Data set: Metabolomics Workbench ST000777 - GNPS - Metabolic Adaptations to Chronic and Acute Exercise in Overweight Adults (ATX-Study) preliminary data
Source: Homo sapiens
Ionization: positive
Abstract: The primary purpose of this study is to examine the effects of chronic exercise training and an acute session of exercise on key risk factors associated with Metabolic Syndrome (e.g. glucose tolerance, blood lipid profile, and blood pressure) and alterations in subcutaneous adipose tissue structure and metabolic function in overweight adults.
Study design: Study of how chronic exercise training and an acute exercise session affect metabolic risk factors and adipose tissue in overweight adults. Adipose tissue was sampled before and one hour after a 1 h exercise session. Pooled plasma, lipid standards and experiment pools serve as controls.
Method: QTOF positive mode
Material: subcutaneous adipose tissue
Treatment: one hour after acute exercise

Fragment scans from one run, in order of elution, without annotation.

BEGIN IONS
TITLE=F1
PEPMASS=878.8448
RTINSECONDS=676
265.251 5
577.520 66
577.568 6
578.522 50
579.530 100
581.543 3
591.560 7
591.585 5
603.536 10
604.540 30
605.549 98
605.608 3
607.579 4
607.615 8
619.574 3
752.720 12
825.820 21
861.793 20
END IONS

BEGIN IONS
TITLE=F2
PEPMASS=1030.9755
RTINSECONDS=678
88.113 11
935.561 2
1030.972 100
END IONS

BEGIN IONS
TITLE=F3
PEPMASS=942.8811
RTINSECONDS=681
350.385 1
575.502 44
575.558 2
577.521 18
593.561 5
593.589 6
601.517 9
603.533 63
605.551 2
629.550 3
645.631 2
655.566 2
657.573 6
659.599 7
685.620 11
925.835 3
925.893 2
942.872 100
END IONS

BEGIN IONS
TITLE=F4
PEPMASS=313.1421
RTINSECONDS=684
65.040 2
91.056 78
105.031 18
121.034 5
121.066 11
149.024 100
168.994 3
183.099 30
205.083 46
205.100 7
226.980 7
240.154 27
269.032 56
296.189 8
END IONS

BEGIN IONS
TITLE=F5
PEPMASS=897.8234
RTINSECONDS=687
598.488 1
599.512 1
600.506 3
602.507 1
758.750 1
824.797 1
824.824 1
880.753 1
897.817 100
END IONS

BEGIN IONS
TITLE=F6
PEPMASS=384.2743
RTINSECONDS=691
57.072 10
73.027 6
102.130 11
139.078 6
165.090 2
209.112 3
209.122 5
227.125 19
227.137 8
255.128 45
384.276 100
END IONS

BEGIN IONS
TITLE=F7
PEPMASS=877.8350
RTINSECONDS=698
575.502 3
576.499 6
577.517 53
578.523 100
579.527 4
580.530 4
595.461 2
597.485 2
603.533 29
604.537 63
605.542 2
860.765 2
860.792 3
875.037 2
END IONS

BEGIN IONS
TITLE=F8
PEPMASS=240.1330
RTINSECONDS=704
73.029 31
85.043 65
127.085 73
153.100 5
177.114 29
180.976 49
195.123 44
223.114 100
END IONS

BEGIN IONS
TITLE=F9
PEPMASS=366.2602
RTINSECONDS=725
88.114 46
100.111 2
102.129 2
180.072 1
201.051 12
203.061 2
204.059 2
223.108 6
246.000 2
263.010 3
265.159 3
279.094 100
282.186 2
283.151 1
283.159 2
305.956 4
324.192 1
349.193 4
END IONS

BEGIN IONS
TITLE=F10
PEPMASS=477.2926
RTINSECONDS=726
88.114 27
268.990 27
269.034 36
269.891 27
356.973 93
374.933 32
416.979 33
417.006 100
417.142 56
END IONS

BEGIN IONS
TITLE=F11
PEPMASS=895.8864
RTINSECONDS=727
597.482 2
608.554 1
625.510 1
822.801 3
895.896 100
END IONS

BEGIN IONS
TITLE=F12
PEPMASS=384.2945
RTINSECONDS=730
57.074 11
73.031 18
88.113 7
93.071 2
102.126 6
113.134 3
121.065 13
133.086 5
165.091 18
227.128 53
255.122 100
263.940 2
288.937 4
323.939 3
323.989 3
324.027 2
367.236 5
367.263 5
END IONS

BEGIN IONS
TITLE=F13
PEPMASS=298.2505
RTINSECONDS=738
73.031 52
84.083 19
87.046 36
88.114 43
102.129 100
127.084 19
133.983 22
175.097 43
197.128 33
211.151 14
213.011 14
239.137 15
253.129 15
263.114 33
263.151 37
281.124 90
281.177 40
282.052 16
END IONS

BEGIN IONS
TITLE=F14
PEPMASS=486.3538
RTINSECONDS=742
73.030 1
88.113 26
102.130 1
269.098 2
269.113 3
316.186 1
357.150 8
401.161 6
426.187 6
486.347 100
END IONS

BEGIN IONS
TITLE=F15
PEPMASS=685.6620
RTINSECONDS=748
123.118 1
342.019 1
430.098 1
440.382 2
467.406 3
468.414 2
649.112 1
668.456 1
683.472 1
685.659 100
END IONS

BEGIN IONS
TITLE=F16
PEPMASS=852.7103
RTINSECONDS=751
88.116 1
551.496 5
551.518 2
552.508 5
553.498 3
577.489 1
577.520 1
578.521 12
579.500 1
579.532 16
756.774 1
765.612 2
765.644 1
792.539 6
801.635 2
817.640 1
817.676 1
852.722 100
END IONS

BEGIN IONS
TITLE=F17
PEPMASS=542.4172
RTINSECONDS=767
88.113 54
102.130 2
196.973 7
222.991 7
225.005 41
235.024 11
253.041 10
495.290 9
507.337 100
END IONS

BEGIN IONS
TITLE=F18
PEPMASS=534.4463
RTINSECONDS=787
88.113 40
143.017 14
143.116 14
145.013 14
331.213 32
369.021 13
397.047 97
411.094 28
439.127 61
517.228 32
517.351 11
517.411 100
517.432 11
534.451 16
END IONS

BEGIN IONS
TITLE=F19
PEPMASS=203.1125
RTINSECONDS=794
82.997 49
101.011 63
101.951 18
102.128 36
143.035 14
143.056 100
203.115 38
END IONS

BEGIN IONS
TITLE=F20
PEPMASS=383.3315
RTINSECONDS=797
88.114 6
89.117 1
102.129 1
145.102 1
218.958 2
256.962 1
271.151 5
279.013 1
296.211 1
301.140 2
301.202 1
301.215 4
322.963 3
322.988 8
323.021 3
323.228 4
339.007 7
383.330 100
END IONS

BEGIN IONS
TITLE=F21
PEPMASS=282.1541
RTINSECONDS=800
73.031 15
87.045 15
88.115 13
98.975 6
100.977 7
101.951 61
102.970 9
131.069 11
160.992 2
162.007 100
180.977 33
180.992 4
199.149 5
219.124 22
222.066 49
240.144 8
282.157 70
END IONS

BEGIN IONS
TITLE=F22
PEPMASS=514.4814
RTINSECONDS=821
88.113 100
102.128 5
413.272 38
454.207 10
514.476 60
END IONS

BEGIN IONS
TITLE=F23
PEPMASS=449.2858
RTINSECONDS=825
59.064 19
88.115 1
344.977 2
388.960 3
449.286 100
END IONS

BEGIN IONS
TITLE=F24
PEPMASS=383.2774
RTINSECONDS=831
88.114 27
102.129 11
157.104 7
218.948 16
222.900 8
257.004 13
271.150 14
279.053 14
304.909 10
322.935 55
322.957 5
322.990 100
323.228 73
339.002 69
END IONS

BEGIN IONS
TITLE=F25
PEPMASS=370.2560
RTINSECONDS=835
57.074 2
73.028 7
88.111 30
98.975 11
102.129 20
107.969 11
240.970 39
241.107 8
249.981 23
265.997 100
287.946 10
309.986 9
325.151 21
335.232 10
370.257 77
END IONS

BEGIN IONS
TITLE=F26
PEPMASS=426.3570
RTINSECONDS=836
83.085 4
88.113 52
100.111 7
101.107 2
102.130 5
282.149 7
303.010 5
305.974 4
306.016 4
322.017 8
354.872 8
357.148 2
365.992 8
366.164 6
366.189 4
409.214 6
426.361 100
END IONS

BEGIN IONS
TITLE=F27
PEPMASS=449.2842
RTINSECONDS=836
59.063 14
180.979 1
198.958 1
241.033 1
263.017 2
284.964 2
323.027 1
328.912 4
350.343 3
388.953 3
389.079 1
449.286 100
END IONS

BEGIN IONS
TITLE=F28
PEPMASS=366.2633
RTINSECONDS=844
88.113 44
100.112 1
102.129 2
201.047 11
203.055 2
204.056 1
223.106 1
263.011 1
265.166 2
279.094 100
283.165 1
296.914 1
306.011 1
331.951 3
END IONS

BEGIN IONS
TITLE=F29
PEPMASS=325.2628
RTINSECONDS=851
59.062 6
88.114 86
205.004 3
223.108 12
224.101 18
238.156 6
264.975 18
264.995 52
265.073 7
283.162 14
283.192 10
325.267 100
END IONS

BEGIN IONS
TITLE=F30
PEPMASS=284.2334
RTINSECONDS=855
73.031 9
88.114 28
89.061 17
114.962 6
133.085 29
151.101 4
163.970 4
177.113 9
183.083 6
201.162 4
221.145 4
224.022 5
225.125 4
239.149 100
249.130 4
267.144 75
267.179 4
284.232 29
END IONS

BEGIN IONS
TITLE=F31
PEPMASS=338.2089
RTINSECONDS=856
88.113 63
104.992 27
237.131 19
239.140 29
252.902 13
253.015 42
254.188 23
255.136 20
255.968 30
277.924 14
277.959 31
278.001 26
278.951 21
296.128 14
296.202 21
321.198 18
321.251 15
338.212 100
END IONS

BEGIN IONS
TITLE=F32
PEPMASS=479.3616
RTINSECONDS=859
88.113 100
89.117 20
413.269 1
END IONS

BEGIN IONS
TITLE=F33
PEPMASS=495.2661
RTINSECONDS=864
88.114 2
102.127 4
330.879 2
344.975 2
374.897 4
374.926 2
374.939 2
374.963 2
375.120 2
413.265 100
416.868 6
424.859 2
434.889 2
434.931 10
434.977 3
435.040 5
451.005 2
495.263 15
END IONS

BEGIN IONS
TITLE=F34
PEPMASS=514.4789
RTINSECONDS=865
88.113 100
102.130 8
133.085 8
212.930 12
217.977 6
271.954 9
327.197 7
328.195 7
329.191 7
329.214 25
394.160 8
409.927 11
413.265 92
414.269 8
429.230 5
429.251 8
497.308 12
514.484 52
END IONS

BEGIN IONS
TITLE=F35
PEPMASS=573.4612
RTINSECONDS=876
59.063 10
415.269 3
453.174 3
513.132 12
513.169 3
513.196 6
513.247 12
573.466 100
END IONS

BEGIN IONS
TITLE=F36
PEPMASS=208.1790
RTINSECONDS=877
66.035 2
73.027 2
78.957 18
124.089 34
166.137 11
208.181 100
END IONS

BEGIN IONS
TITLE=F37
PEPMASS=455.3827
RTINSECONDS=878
84.080 2
88.112 23
105.031 5
121.065 5
237.001 3
265.990 2
290.996 4
315.184 8
316.960 6
334.986 8
376.863 2
395.150 6
395.199 4
397.294 6
413.266 4
414.267 100
437.207 35
437.254 2
END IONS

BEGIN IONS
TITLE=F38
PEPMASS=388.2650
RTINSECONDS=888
88.113 28
89.061 15
102.130 10
111.043 4
129.054 20
133.086 12
177.112 11
259.197 3
302.972 7
325.940 15
327.072 15
327.898 26
327.932 4
328.001 30
328.078 30
328.095 15
371.230 100
371.316 98
END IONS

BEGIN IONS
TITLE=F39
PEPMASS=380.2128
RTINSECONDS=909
88.117 26
102.129 100
216.893 13
225.920 17
234.900 26
256.962 14
259.944 45
259.965 19
260.961 12
279.095 71
285.942 20
301.870 27
301.885 28
319.806 13
319.882 54
319.962 13
320.000 13
380.217 73
END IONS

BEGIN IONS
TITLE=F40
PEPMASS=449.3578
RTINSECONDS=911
59.063 100
88.110 6
88.121 4
183.003 4
202.992 5
267.040 3
284.991 5
328.951 6
337.166 8
344.970 10
344.998 6
387.082 19
389.062 8
405.036 9
END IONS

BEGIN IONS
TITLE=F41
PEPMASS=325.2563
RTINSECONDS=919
59.062 3
84.082 4
88.113 100
181.062 2
204.944 11
223.107 23
224.102 2
238.155 9
242.186 20
264.986 32
265.001 18
265.016 24
283.160 5
END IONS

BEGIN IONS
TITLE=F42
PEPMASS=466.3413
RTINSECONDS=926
100.112 20
157.137 8
232.975 23
255.943 14
257.970 14
285.951 18
301.969 19
343.004 8
345.950 24
345.999 24
365.097 33
379.230 38
381.238 13
405.945 35
405.987 35
406.023 26
422.003 31
466.348 100
END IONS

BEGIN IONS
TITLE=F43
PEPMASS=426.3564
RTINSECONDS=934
88.113 54
100.113 5
102.130 7
426.358 100
END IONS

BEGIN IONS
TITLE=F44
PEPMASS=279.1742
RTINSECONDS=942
54.988 3
88.114 3
98.976 100
149.024 23
158.013 2
158.997 52
159.033 69
171.036 1
173.053 1
201.047 17
205.088 2
218.936 1
219.018 2
219.054 25
219.091 20
END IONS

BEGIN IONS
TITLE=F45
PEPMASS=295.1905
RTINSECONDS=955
59.063 2
88.113 4
107.968 2
113.953 4
131.950 7
133.984 3
175.003 3
216.892 7
221.119 10
222.121 3
234.898 16
235.062 8
239.134 12
277.105 7
278.189 5
295.190 100
END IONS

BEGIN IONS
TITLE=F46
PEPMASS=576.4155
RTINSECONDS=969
102.128 8
133.088 3
277.219 1
559.385 13
576.410 100
END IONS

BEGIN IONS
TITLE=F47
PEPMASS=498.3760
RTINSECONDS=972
88.114 19
344.937 6
372.973 42
413.268 44
498.379 100
END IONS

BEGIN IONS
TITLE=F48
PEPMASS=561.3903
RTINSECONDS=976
224.018 2
227.080 1
231.990 6
413.266 16
422.882 9
457.148 2
458.847 1
501.083 5
501.111 13
501.188 4
517.211 2
543.163 5
561.398 100
END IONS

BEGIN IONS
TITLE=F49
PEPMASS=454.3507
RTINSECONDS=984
88.113 17
102.128 3
237.008 3
263.015 9
301.136 7
413.265 100
454.348 36
END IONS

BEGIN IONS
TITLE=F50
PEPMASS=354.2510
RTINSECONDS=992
88.114 100
107.967 45
117.020 32
147.086 25
207.101 19
225.110 29
233.923 32
252.174 50
266.032 27
267.193 27
268.999 47
271.968 30
273.251 20
294.040 51
294.201 95
319.227 48
336.952 28
337.232 28
END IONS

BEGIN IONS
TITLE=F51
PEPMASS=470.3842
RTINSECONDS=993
59.066 3
88.113 23
100.116 1
102.126 2
102.133 1
253.006 3
284.183 3
289.942 2
305.965 7
322.988 2
349.963 3
349.988 1
385.175 2
410.009 4
410.072 5
410.111 1
410.165 1
470.384 100
END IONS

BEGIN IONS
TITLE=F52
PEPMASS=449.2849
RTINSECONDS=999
59.063 20
344.914 1
389.010 4
449.288 100
END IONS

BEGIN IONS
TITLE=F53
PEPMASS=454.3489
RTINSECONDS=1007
88.114 21
102.129 7
227.081 4
236.000 3
237.009 8
263.019 15
305.995 3
310.162 3
332.169 4
333.958 4
333.983 4
350.003 3
367.195 3
369.102 5
394.022 5
394.041 4
413.267 100
437.368 3
END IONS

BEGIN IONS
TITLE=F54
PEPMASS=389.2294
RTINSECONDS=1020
104.994 3
105.028 7
107.968 3
181.022 3
181.051 8
204.976 5
220.972 4
263.018 67
284.903 3
284.965 4
284.972 3
302.964 3
328.881 8
328.961 11
345.023 72
372.230 2
372.328 2
389.229 100
END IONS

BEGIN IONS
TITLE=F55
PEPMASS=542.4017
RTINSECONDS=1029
88.112 22
196.970 3
207.000 8
222.994 6
225.007 14
235.039 8
271.145 1
281.044 1
301.219 4
438.178 4
456.248 3
457.328 3
482.155 9
507.331 36
507.359 3
525.351 2
525.377 2
542.398 100
END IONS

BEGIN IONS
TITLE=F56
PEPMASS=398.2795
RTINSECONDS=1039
59.064 9
73.029 12
88.114 52
102.126 12
131.070 11
217.942 14
256.955 15
269.037 12
269.103 27
294.036 36
313.020 13
315.095 17
337.897 100
337.926 22
337.959 74
337.976 52
338.964 35
338.985 9
END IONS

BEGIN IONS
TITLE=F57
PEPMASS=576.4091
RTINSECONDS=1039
88.116 2
102.132 5
133.088 10
447.270 2
456.017 4
456.156 4
516.191 11
559.370 7
559.392 6
559.418 5
576.414 100
END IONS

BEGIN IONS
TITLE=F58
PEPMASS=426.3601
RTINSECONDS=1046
59.066 2
88.114 71
100.114 10
102.128 8
288.937 11
336.861 12
365.961 8
426.356 100
END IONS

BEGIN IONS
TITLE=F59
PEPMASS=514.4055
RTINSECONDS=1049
88.114 25
413.270 13
514.412 100
END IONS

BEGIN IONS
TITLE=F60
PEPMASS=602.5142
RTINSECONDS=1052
88.113 30
212.117 9
417.257 7
602.513 100
END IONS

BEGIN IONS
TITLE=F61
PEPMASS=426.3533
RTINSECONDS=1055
88.113 61
100.113 12
102.128 9
339.208 7
426.358 100
END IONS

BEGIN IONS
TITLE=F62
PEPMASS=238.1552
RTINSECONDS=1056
73.034 3
84.083 7
87.043 4
88.114 29
137.096 2
154.097 9
155.094 7
175.097 29
196.148 11
221.107 11
221.140 17
221.161 6
238.156 100
END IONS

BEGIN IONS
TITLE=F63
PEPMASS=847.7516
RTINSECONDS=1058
547.468 21
548.466 23
549.490 8
550.497 26
573.505 3
574.467 5
574.493 12
576.490 3
576.520 20
601.532 3
602.522 16
662.608 4
743.457 6
787.496 6
787.522 4
847.756 100
END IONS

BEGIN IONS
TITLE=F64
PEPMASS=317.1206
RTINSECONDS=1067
98.974 2
128.953 5
210.994 1
238.868 1
256.886 1
256.966 45
298.890 5
317.121 100
END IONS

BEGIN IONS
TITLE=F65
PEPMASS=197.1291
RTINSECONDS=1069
152.926 8
155.080 58
197.128 100
END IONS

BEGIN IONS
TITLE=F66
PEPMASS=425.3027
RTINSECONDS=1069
59.065 18
88.111 21
128.956 21
172.979 6
279.955 8
338.094 38
425.308 100
END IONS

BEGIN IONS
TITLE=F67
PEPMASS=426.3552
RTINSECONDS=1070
88.113 58
100.114 33
243.998 8
336.856 3
409.279 7
426.358 100
END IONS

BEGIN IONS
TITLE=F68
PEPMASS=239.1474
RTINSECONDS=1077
89.058 9
152.908 34
178.905 50
180.977 100
197.094 65
END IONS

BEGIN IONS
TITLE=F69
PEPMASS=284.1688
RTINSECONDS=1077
73.031 13
88.119 2
89.058 2
133.086 16
177.117 2
195.135 7
239.148 100
267.147 61
284.167 76
END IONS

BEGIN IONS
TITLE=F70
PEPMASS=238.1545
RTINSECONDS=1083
87.042 7
88.115 57
98.977 18
136.925 54
154.061 9
160.035 4
175.092 65
196.104 5
221.101 16
221.140 11
238.153 100
END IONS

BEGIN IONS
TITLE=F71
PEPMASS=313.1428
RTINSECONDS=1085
91.056 100
149.023 89
183.104 18
184.107 19
205.089 45
240.138 8
313.142 70
END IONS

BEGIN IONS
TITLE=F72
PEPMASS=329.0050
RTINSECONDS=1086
80.976 4
98.987 60
174.992 43
176.989 32
251.004 5
251.017 5
253.000 33
312.176 25
329.006 100
END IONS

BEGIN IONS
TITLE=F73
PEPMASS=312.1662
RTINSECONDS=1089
73.031 11
89.059 5
121.066 6
133.084 3
133.099 4
177.108 4
183.103 26
195.126 1
205.082 3
205.113 3
239.127 4
239.150 33
252.137 1
267.138 38
267.164 6
295.135 7
295.186 7
312.165 100
END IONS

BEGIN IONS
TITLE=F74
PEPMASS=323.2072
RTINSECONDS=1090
98.976 19
104.993 22
130.933 9
158.906 8
158.995 21
159.034 12
159.071 14
180.977 14
202.970 16
203.028 16
219.022 20
219.051 14
219.125 20
256.964 31
261.057 9
262.940 10
262.982 100
323.206 23
END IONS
